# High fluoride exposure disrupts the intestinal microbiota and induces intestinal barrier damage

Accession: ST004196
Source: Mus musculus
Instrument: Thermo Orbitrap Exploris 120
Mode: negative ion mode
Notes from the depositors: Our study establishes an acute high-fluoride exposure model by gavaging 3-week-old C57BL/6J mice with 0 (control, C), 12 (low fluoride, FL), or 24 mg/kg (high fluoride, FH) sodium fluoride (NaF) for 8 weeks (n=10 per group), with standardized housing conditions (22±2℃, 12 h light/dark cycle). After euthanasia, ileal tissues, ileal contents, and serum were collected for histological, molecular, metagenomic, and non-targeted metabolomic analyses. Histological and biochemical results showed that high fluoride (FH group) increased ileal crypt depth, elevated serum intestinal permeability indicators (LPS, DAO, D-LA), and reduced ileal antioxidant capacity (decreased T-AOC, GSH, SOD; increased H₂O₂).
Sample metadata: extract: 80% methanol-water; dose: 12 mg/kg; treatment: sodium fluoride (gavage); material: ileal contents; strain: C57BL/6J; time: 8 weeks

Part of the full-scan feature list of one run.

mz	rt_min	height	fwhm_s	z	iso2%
463.149	3.23	1.5e6	2	1	4
532.262	3.23	9.1e5	2	1	-
195.811	3.23	6.4e5	5	-	-
347.135	3.23	3.7e5	2	-	-
350.895	3.23	1.2e6	3	1	85
269.150	3.23	1.1e6	5	1	-
197.808	3.23	8.9e5	5	-	-
148.043	3.23	5.7e5	3	-	-
315.926	3.23	5.4e5	3	1	69
381.115	3.24	2.4e6	2	1	12
75.009	3.24	1.5e6	3	-	-
427.081	3.24	1.1e6	3	1	-
142.051	3.24	6.4e5	3	-	-
253.050	3.24	4.2e5	3	-	-
389.146	3.24	5.6e5	2	1	-
313.053	3.24	5.0e5	2	-	-
319.096	3.24	4.0e5	2	1	-
350.135	3.24	1.1e6	2	1	-
342.166	3.25	7.7e5	2	1	-
188.035	3.25	7.0e5	3	1	-
317.125	3.25	7.0e5	2	1	-
227.103	3.25	4.6e5	2	1	20
87.009	3.25	1.6e6	2	-	-
190.928	3.25	9.2e5	28	-	-
160.842	3.26	1.1e6	5	-	-
199.805	3.26	4.1e5	5	-	-
322.141	3.26	5.8e5	2	-	-
261.124	3.26	5.4e5	2	1	-
413.102	3.26	3.8e5	5	-	-
216.087	3.27	4.8e5	2	-	-
234.080	3.27	4.6e5	2	-	-
369.177	3.27	2.3e6	2	1	-
428.214	3.27	1.8e6	2	1	3
500.235	3.27	4.7e5	2	1	-
388.171	3.28	3.1e6	2	1	3
714.305	3.28	5.8e5	2	1	-
284.026	3.28	3.3e6	7	1	-
75.009	3.28	1.5e6	4	-	-
260.150	3.28	4.7e5	2	1	-
600.262	3.29	3.2e6	2	1	5
